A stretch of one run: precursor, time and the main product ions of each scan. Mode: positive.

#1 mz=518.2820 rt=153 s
strong (>30%): 129.102 459.253 518.289
medium (5-30%): 173.101 181.050 186.093 222.072 231.168 250.079 251.129 253.083 255.127 260.081 269.086 283.152 289.108 298.144 330.112 331.155 353.152 453.930 481.730

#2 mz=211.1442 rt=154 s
strong (>30%): 211.144
medium (5-30%): 93.072 105.033 105.072 109.104 128.078 133.097 134.104 150.064 152.111 162.053 168.081 177.090 181.131 183.149 184.075 193.041 193.124 194.119 194.158
weak (<5%): 83.040 149.056

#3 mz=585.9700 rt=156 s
strong (>30%): 129.100 159.113 186.122 253.096 334.154 357.186 542.286 550.617 585.973
medium (5-30%): 110.072 187.101 189.089 236.071 259.125 272.120 326.198 344.202 352.155 411.716 473.727 480.207 580.306

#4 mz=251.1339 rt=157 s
strong (>30%): 191.106
medium (5-30%): 84.085 91.052 95.055 102.090 111.109 123.122 132.060 145.112 151.145 158.094 164.093 190.089 190.158 192.110 200.145 208.094 210.170 215.124 227.961 229.090 232.129

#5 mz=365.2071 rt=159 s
strong (>30%): 234.124 365.207
medium (5-30%): 85.041 109.072 150.065 181.056 181.081 182.092 193.086 197.080 198.060 209.115 219.127 234.185 235.129 259.149 260.140 277.101 297.142 309.156 319.091 329.178

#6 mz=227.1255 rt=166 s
strong (>30%): 128.114 133.106 149.178 167.138 191.143 209.097 209.119 209.157 227.123
medium (5-30%): 99.045 124.083 125.096 127.073 139.071 141.093 151.112 153.090 186.044 208.059 208.130 210.157 211.096

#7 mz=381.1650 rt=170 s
strong (>30%): 109.065 141.093 143.104 177.014 282.109 345.146 346.145 363.156 364.156 381.168
medium (5-30%): 111.081 115.133 165.151 210.078 211.144 216.119 245.119 302.306 309.166 316.103 319.062 336.070

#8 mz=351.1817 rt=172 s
strong (>30%): 183.097 351.181
medium (5-30%): 123.067 123.117 151.037 153.053 168.141 181.051 192.044 210.078 232.083 238.132 239.138 249.134 293.115 313.139 317.201 319.073 331.177 333.178 335.150 349.178

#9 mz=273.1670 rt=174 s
strong (>30%): 273.168
medium (5-30%): 85.037 90.047 97.067 130.092 148.081 153.093 155.102 166.158 181.129 212.147 213.117 219.106 228.117 233.104 234.087 239.108 254.229 255.120
weak (<5%): 95.045 183.134 211.127

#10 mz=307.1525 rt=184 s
strong (>30%): 307.153
medium (5-30%): 85.030 86.097 95.059 95.084 100.080 113.095 137.855 139.048 159.086 193.130 197.077 201.075 207.152 217.045 233.207 244.132 263.102 290.137 291.077 291.108 305.138

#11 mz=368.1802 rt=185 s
strong (>30%): 127.060 137.095 149.132 151.074 191.147 209.155 209.218 213.096 218.129 231.095 236.136 237.136 259.087 296.137 352.218
medium (5-30%): 114.090 133.085 185.087 248.828 254.143 269.061 366.229

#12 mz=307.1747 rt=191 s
strong (>30%): 113.060
medium (5-30%): 114.063 291.134
weak (<5%): 292.130

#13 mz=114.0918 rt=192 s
strong (>30%): 114.091
medium (5-30%): 97.065

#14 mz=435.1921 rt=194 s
strong (>30%): 435.191
medium (5-30%): 107.049 133.065 139.051
weak (<5%): 106.952 108.056 129.110 132.099 134.067 140.021 191.110 218.122 223.065 225.152 254.145 257.075 263.096 264.108 280.161 343.994 392.205 433.260

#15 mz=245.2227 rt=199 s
strong (>30%): 184.171 245.223
medium (5-30%): 165.090 173.023 185.170 200.165 201.208 208.103 208.143 227.168 228.147 229.084 229.105 243.047
weak (<5%): 135.084 211.101 221.065 227.132 231.984

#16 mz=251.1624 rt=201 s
strong (>30%): 251.164
medium (5-30%): 93.071 102.063 143.112 155.073 167.071 175.075 181.054 193.086 206.097 206.148 207.099 214.048 221.151 223.030 229.090 232.172 233.080 233.153 233.180 234.094 235.131

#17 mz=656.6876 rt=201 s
strong (>30%): 181.051 186.123 343.101 656.693
medium (5-30%): 249.180 252.136 279.131 284.163 313.097 434.225 450.294 465.271 488.281 505.177 515.240 526.617 591.910 594.977 597.325 633.043 643.129 654.670

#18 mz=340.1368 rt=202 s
strong (>30%): 183.102 185.128 226.107 268.120 340.134
medium (5-30%): 87.055 113.061 165.108 181.046 191.126 193.125 195.103 209.084 211.171 213.204 228.133 236.164 257.190 261.118 267.139 287.186 323.174

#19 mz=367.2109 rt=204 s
strong (>30%): 365.196 367.210
medium (5-30%): 121.065 135.082 169.074 181.085 196.060 217.162 223.133 235.130 256.156 293.122 306.207 308.177 308.224 309.176 329.143 348.180 349.167 350.198 350.238 365.163

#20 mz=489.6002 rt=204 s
strong (>30%): 86.096 132.101 133.106 313.163 337.192 394.193 427.210 455.230
medium (5-30%): 110.073 165.082 177.136 194.127 231.089 237.134 254.104 261.113 361.205 375.711 383.198 397.714 404.070 480.217

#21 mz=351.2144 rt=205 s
strong (>30%): 351.215
medium (5-30%): 113.060 115.073 120.082 144.069 149.095 171.102 188.090 191.120 209.060 214.086 216.110 224.068 234.142 235.093 239.184 243.093 266.138 291.161 333.213 335.237 342.146

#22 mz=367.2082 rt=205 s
strong (>30%): 365.190 367.207
medium (5-30%): 113.059 133.089 153.085 185.046 190.062 193.088 203.128 229.132 234.129 234.151 246.174 251.128 254.994 259.158 267.169 273.001 307.676 313.188 338.168 349.205

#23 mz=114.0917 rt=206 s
strong (>30%): 114.092
weak (<5%): 78.998

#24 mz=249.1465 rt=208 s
strong (>30%): 249.149
medium (5-30%): 83.084 95.082 125.061 131.002 134.058 147.117 159.114 160.097 163.023 175.106 177.046 185.082 189.072 190.103 208.088 209.123 217.077 239.061

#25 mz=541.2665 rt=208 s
strong (>30%): 120.082 121.124 201.129 229.118 235.108 313.155 376.189 417.202 541.263
medium (5-30%): 137.059 142.089 247.115 248.137 257.100 294.145 302.192 311.126 327.069 433.859 464.973 504.328 514.331

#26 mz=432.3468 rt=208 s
strong (>30%): 432.347
medium (5-30%): 133.064 218.129 251.183 377.199 423.252 430.328
weak (<5%): 127.075 160.125 179.079 179.105 199.112 203.111 211.135 239.131 239.166 253.181 287.209 315.144 330.188 340.101 347.141

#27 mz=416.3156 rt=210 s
strong (>30%): 416.315
medium (5-30%): 91.057 98.098 104.072 116.056 125.096 138.131 169.079 187.059 189.118 193.121 200.243 201.098 208.131 231.116 233.134 245.088 258.141 272.137 286.130 371.197 381.187

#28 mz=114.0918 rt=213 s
strong (>30%): 114.092
medium (5-30%): 113.023 114.071

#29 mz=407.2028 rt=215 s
strong (>30%): 235.130 345.174 405.190 407.203
medium (5-30%): 122.088 133.087 153.068 173.094 174.075 183.091 189.100 201.087 211.063 219.112 222.115 223.101 241.107 334.167 371.202 379.121 387.180 387.253

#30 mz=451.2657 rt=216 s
strong (>30%): 107.045 208.126 211.055 239.094 244.213 293.061 304.197 307.171 334.171 389.215 433.225 433.257 434.201 435.274 449.248 451.263
medium (5-30%): 111.073 170.120 217.077 294.122 399.199 405.199

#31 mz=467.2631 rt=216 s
strong (>30%): 465.250 467.263
medium (5-30%): 108.058 110.074 129.057 132.049 173.057 180.065 225.123 229.063 236.115 251.128 265.142 267.170 293.197 309.168 323.196 339.107 379.183 449.256 450.299 461.173

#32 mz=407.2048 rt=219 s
strong (>30%): 251.126 293.137 391.191 407.203
medium (5-30%): 110.097 119.087 125.061 145.129 175.143 178.062 193.124 201.117 205.108 249.154 265.132 328.119 341.145 371.224 373.180 388.212 405.197 405.223

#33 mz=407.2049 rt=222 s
strong (>30%): 227.090 247.134 265.136 407.207
medium (5-30%): 109.063 125.065 132.110 135.124 141.103 163.082 171.121 204.114 211.185 225.125 245.120 245.175 251.129 283.089 325.210 365.236 371.182 388.209

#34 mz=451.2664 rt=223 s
strong (>30%): 435.238 449.249 451.267
medium (5-30%): 107.049 107.086 169.129 180.069 183.150 213.118 214.098 253.109 256.131 287.101 334.728 335.183 350.216 353.185 383.152 416.166 433.243 433.272 449.756

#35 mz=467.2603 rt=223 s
strong (>30%): 447.269 449.265 465.251 467.260
medium (5-30%): 105.072 140.088 155.068 159.119 180.109 204.094 209.109 239.086 251.129 277.226 281.109 305.163 373.243 385.229 391.201 422.302 424.171 459.237

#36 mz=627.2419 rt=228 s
strong (>30%): 137.056 209.081 221.165 625.315
medium (5-30%): 167.072 210.106 237.091 262.096 263.079 290.139 301.209 307.159 340.255 369.201 385.131 396.242 410.206 421.999 426.178 440.204 453.205 624.646

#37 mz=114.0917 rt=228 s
strong (>30%): 114.091
medium (5-30%): 114.068 114.114

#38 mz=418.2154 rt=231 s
strong (>30%): 213.110 217.095 243.117 254.111 319.172 330.113 385.057 399.197 416.353
medium (5-30%): 129.090 137.061 141.093 249.091 254.152 270.140 287.165 310.084 329.107 351.160 381.209 383.152 401.249

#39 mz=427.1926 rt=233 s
strong (>30%): 427.195
medium (5-30%): 81.095 113.097 161.096 163.071 166.048 171.110 181.083 203.113 225.104 227.159 247.174 274.207 276.729 298.210 365.045 368.239 389.207 391.228 394.215 425.206 425.240

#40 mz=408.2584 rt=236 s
strong (>30%): 97.103 125.097 153.090 155.070 161.100 163.110 179.082 189.127 213.111 221.098 227.130 249.080 249.139 257.203 263.159 325.132 339.206 363.231 373.228 391.165 391.706 406.226

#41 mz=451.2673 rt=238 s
strong (>30%): 125.096 449.254 451.264
medium (5-30%): 133.101 134.072 166.086 173.143 182.102 191.102 205.071 211.132 232.056 251.134 270.120 275.058 291.150 307.147 319.150 347.184 393.191 406.303 449.211

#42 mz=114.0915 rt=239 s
strong (>30%): 114.092
medium (5-30%): 114.069

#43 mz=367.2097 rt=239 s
strong (>30%): 349.200 367.209
medium (5-30%): 95.049 95.088 105.070 109.050 127.073 137.058 159.121 161.096 207.143 212.140 232.153 257.196 262.125 275.121 278.220 284.091 295.163 312.205 350.141 365.225

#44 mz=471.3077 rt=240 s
strong (>30%): 371.215 471.305
medium (5-30%): 105.070 123.116 162.073 170.124 184.169 193.130 202.109 229.149 283.142 284.183 295.010 311.175 324.216 372.222 385.158 424.308 427.243 453.268 453.718 469.249

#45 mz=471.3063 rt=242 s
strong (>30%): 261.112 420.184 471.312
medium (5-30%): 143.080 147.076 155.107 159.141 173.132 202.102 203.118 216.036 223.136 233.067 235.176 279.076 353.110 372.226 384.248 394.314 412.274 416.193 469.244

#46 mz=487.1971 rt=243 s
strong (>30%): 325.142
medium (5-30%): 134.072 139.071 147.042 169.048 173.057 179.071 186.118 189.099 191.070 219.142 231.101 235.112 250.152 251.161 274.144 280.168 326.147 327.125 347.182 414.242 485.233

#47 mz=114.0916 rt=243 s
strong (>30%): 114.093

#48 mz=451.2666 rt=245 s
strong (>30%): 433.207 451.265
medium (5-30%): 151.076 155.073 176.072 209.084 217.110 233.119 245.138 263.136 309.168 345.163 373.673 389.177 390.186 433.297 434.214 435.211 444.737 449.206 449.252 449.348

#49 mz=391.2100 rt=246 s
strong (>30%): 197.147 227.129 389.257 391.213
medium (5-30%): 113.057 118.086 149.052 171.104 194.122 210.156 213.106 227.105 233.153 236.966 237.150 240.094 255.087 279.090 288.172 320.142 333.243 355.165

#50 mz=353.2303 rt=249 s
strong (>30%): 353.228
medium (5-30%): 111.081 125.056 181.070 190.095 202.076 210.049 210.156 220.189 235.121 239.123 257.190 263.174 265.191 266.207 289.183 291.130 309.179 311.200 328.154 337.169 351.213

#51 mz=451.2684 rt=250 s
strong (>30%): 449.246 451.268
medium (5-30%): 149.093 151.118 181.115 206.102 211.097 235.197 239.138 246.211 251.124 275.161 293.156 308.151 309.168 337.115 341.215 344.223 391.244 394.778 429.234 434.332

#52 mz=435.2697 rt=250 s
strong (>30%): 433.260 435.275
medium (5-30%): 125.067 135.080 163.039 166.071 171.035 175.104 183.103 199.137 227.135 236.133 243.131 251.097 255.096 256.169 315.080 340.178 382.244 417.267 433.162 433.181

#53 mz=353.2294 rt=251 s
strong (>30%): 353.231
medium (5-30%): 76.040 102.066 112.047 151.125 154.114 170.127 174.153 189.080 210.072 225.182 240.165 251.083 256.175 297.155 333.211 335.201 335.230 337.250 350.149 351.186 351.217

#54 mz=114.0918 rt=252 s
strong (>30%): 114.092
medium (5-30%): 75.100

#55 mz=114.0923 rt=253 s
strong (>30%): 114.092
medium (5-30%): 113.954 114.039

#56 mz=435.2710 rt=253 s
strong (>30%): 435.266
medium (5-30%): 100.114 111.085 131.082 133.104 143.095 184.107 202.102 213.119 221.109 250.147 277.159 299.200 317.143 320.190 327.706 371.128 371.217 389.209 415.238 433.224 433.252

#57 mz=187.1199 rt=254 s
strong (>30%): 187.121
medium (5-30%): 141.093 151.149 159.111 163.112 169.087 169.113 170.150 181.118
weak (<5%): 177.205

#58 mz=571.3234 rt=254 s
strong (>30%): 202.107 371.216 571.325
medium (5-30%): 97.065 123.117 137.063 177.053 181.051 192.073 212.097 228.123 239.158 253.178 278.152 333.162 381.233 399.186 411.187 437.213 468.281 520.336 568.230

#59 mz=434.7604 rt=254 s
strong (>30%): 99.083 167.105 184.107 209.077 213.116 216.120 219.112 245.153 250.153 269.139 274.177 286.170 307.194 323.170 325.159 327.714 339.150 416.287 417.267 418.268 433.225 434.757

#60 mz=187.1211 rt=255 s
strong (>30%): 187.120
medium (5-30%): 95.086 129.072 146.056 151.115 159.063 169.125

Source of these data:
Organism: Homo sapiens
Instrument: maXis
Time: Week 9
Clinical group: healthy
Material: skin swab, lower back
Method: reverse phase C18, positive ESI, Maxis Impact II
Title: Lululemon clothes study
